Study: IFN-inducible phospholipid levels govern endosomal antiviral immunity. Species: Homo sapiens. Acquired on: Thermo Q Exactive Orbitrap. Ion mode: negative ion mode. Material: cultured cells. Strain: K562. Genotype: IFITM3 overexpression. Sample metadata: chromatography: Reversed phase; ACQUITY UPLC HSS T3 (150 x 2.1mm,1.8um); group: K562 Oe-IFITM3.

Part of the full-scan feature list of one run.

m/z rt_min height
223.020 7.52 5.9e3
214.153 7.52 5.5e3
153.092 7.52 4.5e3
269.152 7.52 4.4e3
176.859 7.52 4.3e3
168.103 7.52 3.9e3
257.926 7.53 5.8e3
325.313 7.53 5.7e3
237.951 7.53 4.8e3
204.941 7.53 4.5e3
295.139 7.53 4.3e3
162.931 7.53 4.2e3
223.029 7.53 4.1e3
158.978 7.53 4.0e3
1165.992 7.54 4.4e3
236.141 7.54 4.2e3
425.183 7.54 4.1e3
266.152 7.54 3.9e3
483.302 7.55 3.5e4
443.303 7.55 1.8e4
435.298 7.55 1.1e4
219.978 7.55 8.6e3
452.280 7.55 7.0e3
595.159 7.55 4.7e3
1480.992 7.55 4.3e3
237.187 7.55 4.2e3
416.024 7.55 4.1e3
160.979 7.55 3.8e3
502.296 7.56 8.9e3
242.874 7.56 6.4e3
473.285 7.56 6.1e3
394.177 7.56 5.5e3
305.024 7.56 5.2e3
318.160 7.56 4.7e3
777.588 7.56 4.7e3
803.603 7.56 4.4e3
873.646 7.56 4.3e3
585.367 7.57 3.1e4
299.260 7.57 3.0e4
637.327 7.57 6.5e3
257.213 7.57 5.7e3
201.859 7.57 4.8e3
506.150 7.57 4.7e3
519.178 7.57 4.3e3
186.122 7.57 3.9e3
527.328 7.58 2.2e4
264.162 7.58 8.4e3
229.145 7.58 6.0e3
271.942 7.58 5.7e3
365.142 7.58 4.9e3
239.872 7.58 4.9e3
223.134 7.58 4.8e3
524.302 7.59 2.6e4
317.891 7.59 4.9e3
164.895 7.59 4.9e3
211.064 7.59 4.5e3
232.966 7.59 4.5e3
244.898 7.59 4.4e3
571.355 7.61 1.5e4
369.303 7.61 8.7e3
172.106 7.61 7.4e3
153.066 7.61 5.2e3
599.383 7.62 8.6e3
615.381 7.62 7.3e3
172.142 7.62 5.0e3
289.947 7.62 5.0e3
480.311 7.64 3.7e4
557.322 7.64 1.7e4
622.338 7.64 1.5e4
457.319 7.64 1.1e4
697.360 7.64 6.2e3
636.352 7.64 5.4e3
421.301 7.64 4.8e3
566.349 7.65 2.3e4
580.365 7.65 2.3e4
327.128 7.65 1.1e4
608.323 7.65 9.6e3
373.012 7.65 5.6e3
309.207 7.65 5.4e3
530.305 7.65 4.8e3
370.952 7.65 4.5e3
365.238 7.66 2.6e4
295.265 7.66 5.7e3
272.862 7.67 5.2e3
158.090 7.67 4.8e3
309.281 7.67 4.7e3
814.562 7.67 4.5e3
305.025 7.68 5.8e3
255.161 7.68 4.6e3
223.029 7.68 4.2e3
174.992 7.68 4.0e3
789.588 7.69 4.2e3
408.192 7.69 4.1e3
271.193 7.69 4.1e3
436.345 7.70 1.1e4
301.167 7.70 8.2e3
209.005 7.70 6.6e3
268.237 7.70 4.4e3
242.185 7.70 4.2e3
789.217 7.71 1.2e4
422.330 7.71 7.4e3
333.258 7.71 5.6e3
158.978 7.71 4.9e3
193.087 7.71 4.6e3
209.119 7.71 4.2e3
778.570 7.71 3.8e3
577.168 7.72 6.7e3
723.500 7.72 5.3e3
475.343 7.73 9.6e3
450.361 7.73 6.3e3
325.168 7.73 6.0e3
158.082 7.73 5.1e3
240.206 7.73 4.9e3
268.069 7.73 4.9e3
461.100 7.73 4.7e3
251.115 7.73 4.0e3
223.083 7.74 5.3e3
873.646 7.74 4.9e3
383.145 7.74 4.6e3
369.129 7.74 4.6e3
232.925 7.74 4.5e3
511.150 7.74 4.3e3
196.025 7.74 4.2e3
327.234 7.76 2.4e4
422.082 7.76 5.3e3
160.072 7.76 4.9e3
195.855 7.76 4.8e3
159.066 7.76 4.4e3
803.603 7.76 4.4e3
256.201 7.76 4.2e3
327.292 7.77 6.0e3
262.977 7.77 4.7e3
195.103 7.77 4.6e3
474.340 7.78 2.3e4
836.632 7.78 4.5e3
638.370 7.78 4.2e3
197.852 7.78 4.0e3
172.098 7.78 4.0e3
258.902 7.78 6.1e3
370.952 7.78 4.5e3
186.158 7.80 5.6e3
856.648 7.80 4.7e3
1339.881 7.80 3.7e3
150.067 7.80 2.1e4
452.280 7.80 1.6e4
239.130 7.80 5.6e3
242.185 7.80 4.4e3
223.029 7.80 4.3e3
327.256 7.80 4.0e3
158.082 7.80 3.9e3
268.238 7.80 3.9e3
785.520 7.80 3.7e3
638.149 7.81 1.2e4
325.276 7.81 8.8e3
735.136 7.81 8.5e3
305.024 7.81 5.8e3
341.271 7.81 5.7e3
157.871 7.81 4.8e3
168.103 7.81 4.6e3
153.055 7.81 3.7e3
478.296 7.83 3.4e4
288.949 7.83 4.8e3
544.283 7.83 4.5e3
1480.991 7.83 4.4e3
299.160 7.83 4.2e3
176.930 7.83 4.2e3
209.155 7.83 4.0e3
723.500 7.83 3.9e3
216.013 7.83 3.7e3
309.281 7.83 3.7e3
443.303 7.84 2.1e4
265.218 7.84 6.2e3
339.328 7.84 4.8e3
158.979 7.84 4.4e3
255.136 7.84 4.1e3
599.383 7.85 9.7e3
673.484 7.85 7.1e3
789.588 7.85 4.4e3
391.023 7.87 5.4e3
228.169 7.87 4.6e3
593.163 7.87 4.4e3
158.893 7.87 4.3e3
506.327 7.87 8.7e3
155.082 7.87 5.3e3
869.680 7.87 5.1e3
307.079 7.87 4.4e3
448.140 7.87 4.3e3
285.208 7.89 4.9e3
855.664 7.89 4.4e3
209.119 7.89 3.8e3
409.265 7.90 1.8e4
297.048 7.90 8.8e3
152.035 7.90 5.2e3
283.139 7.90 5.4e3
211.064 7.90 5.0e3
255.089 7.90 5.0e3
838.560 7.90 4.9e3
225.125 7.90 4.0e3
369.243 7.92 5.1e3
166.993 7.92 3.8e3
